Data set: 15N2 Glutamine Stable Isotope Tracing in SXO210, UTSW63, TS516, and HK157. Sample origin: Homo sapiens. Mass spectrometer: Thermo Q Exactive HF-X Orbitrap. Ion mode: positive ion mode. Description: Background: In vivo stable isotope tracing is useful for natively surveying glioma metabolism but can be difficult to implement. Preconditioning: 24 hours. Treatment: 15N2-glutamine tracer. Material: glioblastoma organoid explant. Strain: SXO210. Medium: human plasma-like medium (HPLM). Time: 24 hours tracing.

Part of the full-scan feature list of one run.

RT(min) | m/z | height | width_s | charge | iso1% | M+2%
4.26 | 176.128 | 5.6e4 | 15 | - | - | -
4.26 | 506.203 | 5.0e4 | 35 | - | - | -
4.26 | 184.108 | 4.9e4 | 14 | - | - | -
4.26 | 379.304 | 4.6e4 | 16 | - | - | -
4.26 | 196.117 | 4.0e4 | 21 | - | - | -
4.26 | 481.398 | 3.8e4 | 28 | - | - | -
4.26 | 465.143 | 3.8e4 | 9 | - | - | -
4.28 | 99.055 | 7.0e5 | 178 | - | - | -
4.28 | 98.060 | 3.1e5 | 14 | - | - | -
4.28 | 204.122 | 1.9e5 | 9 | - | - | -
4.28 | 146.081 | 1.4e5 | 26 | - | - | -
4.28 | 246.169 | 1.3e5 | 10 | - | - | -
4.28 | 149.071 | 5.1e4 | 13 | - | - | -
4.28 | 187.107 | 4.7e4 | 12 | - | - | -
4.28 | 180.102 | 4.5e4 | 10 | - | - | -
4.28 | 360.200 | 3.3e4 | 5 | - | - | -
4.30 | 81.045 | 1.8e5 | 105 | - | - | -
4.30 | 190.107 | 6.3e4 | 9 | - | - | -
4.30 | 228.122 | 5.4e4 | 17 | - | - | -
4.30 | 146.117 | 4.5e4 | 22 | - | - | -
4.30 | 213.112 | 4.3e4 | 7 | - | - | -
4.30 | 96.081 | 3.5e4 | 8 | - | - | -
4.30 | 209.153 | 3.2e4 | 7 | - | - | -
4.30 | 137.071 | 3.1e4 | 12 | - | - | -
4.30 | 105.070 | 3.0e4 | 14 | - | - | -
4.32 | 200.237 | 1.2e5 | 29 | - | - | -
4.32 | 241.704 | 9.3e4 | 27 | - | - | -
4.32 | 192.086 | 7.6e4 | 10 | - | - | -
4.32 | 150.118 | 6.3e4 | 19 | - | - | -
4.32 | 152.116 | 6.2e4 | 36 | - | - | -
4.32 | 246.133 | 6.0e4 | 40 | - | - | -
4.32 | 126.091 | 4.6e4 | 6 | - | - | -
4.34 | 203.138 | 1.1e5 | 15 | - | - | -
4.34 | 141.113 | 9.2e4 | 10 | - | - | -
4.34 | 214.098 | 4.7e4 | 17 | - | - | -
4.34 | 189.113 | 4.5e4 | 5 | - | - | -
4.34 | 229.198 | 4.4e4 | 6 | - | - | -
4.34 | 237.910 | 3.7e4 | 9 | - | - | -
4.36 | 232.154 | 1.5e5 | 15 | - | - | -
4.36 | 150.116 | 1.4e5 | 17 | - | - | -
4.36 | 397.293 | 3.8e4 | 13 | - | - | -
4.36 | 161.128 | 3.3e4 | 16 | - | - | -
4.38 | 261.109 | 7.6e4 | 15 | - | - | -
4.38 | 85.076 | 5.0e4 | 35 | - | - | -
4.38 | 291.252 | 3.1e4 | 13 | - | - | -
4.40 | 241.203 | 3.1e5 | 28 | - | - | -
4.40 | 126.102 | 1.8e5 | 34 | - | - | -
4.40 | 150.116 | 1.3e5 | 19 | - | - | -
4.40 | 152.070 | 1.0e5 | 23 | - | - | -
4.40 | 182.190 | 9.7e4 | 6 | - | - | -
4.40 | 139.987 | 6.7e4 | 38 | - | - | -
4.40 | 118.065 | 6.5e4 | 14 | - | - | -
4.40 | 513.943 | 5.5e4 | 23 | - | - | -
4.40 | 82.065 | 5.4e4 | 10 | - | - | -
4.40 | 314.145 | 4.9e4 | 9 | - | - | -
4.40 | 208.117 | 4.2e4 | 6 | - | - | -
4.40 | 391.282 | 3.8e4 | 9 | - | - | -
4.40 | 155.118 | 2.9e4 | 13 | - | - | -
4.42 | 378.222 | 1.5e5 | 9 | - | - | -
4.42 | 132.065 | 1.3e5 | 13 | - | - | -
4.42 | 205.118 | 1.2e5 | 27 | - | - | -
4.42 | 156.042 | 6.1e4 | 7 | - | - | -
4.42 | 190.049 | 5.8e4 | 44 | - | - | -
4.42 | 127.050 | 5.7e4 | 34 | - | - | -
4.42 | 150.108 | 5.2e4 | 9 | - | - | -
4.42 | 149.092 | 5.0e4 | 6 | - | - | -
4.42 | 458.294 | 4.7e4 | 24 | - | - | -
4.42 | 230.211 | 3.9e4 | 7 | - | - | -
4.42 | 239.138 | 3.9e4 | 10 | - | - | -
4.42 | 459.349 | 3.5e4 | 14 | - | - | -
4.44 | 430.087 | 5.7e4 | 6 | - | - | -
4.44 | 404.175 | 3.6e4 | 21 | - | - | -
4.44 | 178.107 | 3.3e4 | 10 | - | - | -
4.44 | 77.855 | 3.2e4 | 15 | - | - | -
4.46 | 233.914 | 1.9e5 | 31 | - | - | -
4.46 | 134.112 | 1.1e5 | 15 | - | - | -
4.46 | 297.159 | 4.3e4 | 37 | - | - | -
4.48 | 116.107 | 5.0e5 | 12 | - | - | -
4.48 | 134.088 | 4.2e5 | 9 | - | - | -
4.48 | 322.909 | 6.9e4 | 23 | - | - | -
4.48 | 513.240 | 6.0e4 | 14 | - | - | -
4.48 | 602.445 | 5.1e4 | 12 | - | - | -
4.48 | 212.037 | 5.0e4 | 34 | - | - | -
4.48 | 615.259 | 4.8e4 | 7 | - | - | -
4.48 | 433.329 | 4.7e4 | 26 | - | - | -
4.48 | 194.081 | 4.2e4 | 10 | - | - | -
4.48 | 646.471 | 3.8e4 | 15 | - | - | -
4.48 | 115.075 | 3.5e4 | 8 | - | - | -
4.50 | 135.114 | 9.7e4 | 10 | - | - | -
4.50 | 338.883 | 9.5e4 | 10 | - | - | -
4.50 | 235.079 | 8.4e4 | 19 | - | - | -
4.50 | 160.096 | 8.1e4 | 12 | - | - | -
4.50 | 149.071 | 5.7e4 | 26 | - | - | -
4.50 | 194.084 | 5.1e4 | 23 | - | - | -
4.50 | 252.143 | 5.0e4 | 29 | - | - | -
4.50 | 150.147 | 4.7e4 | 8 | - | - | -
4.50 | 180.981 | 4.5e4 | 9 | - | - | -
4.50 | 159.117 | 3.8e4 | 9 | - | - | -
4.50 | 208.020 | 3.3e4 | 10 | - | - | -
4.51 | 355.068 | 1.7e5 | 12 | - | - | -
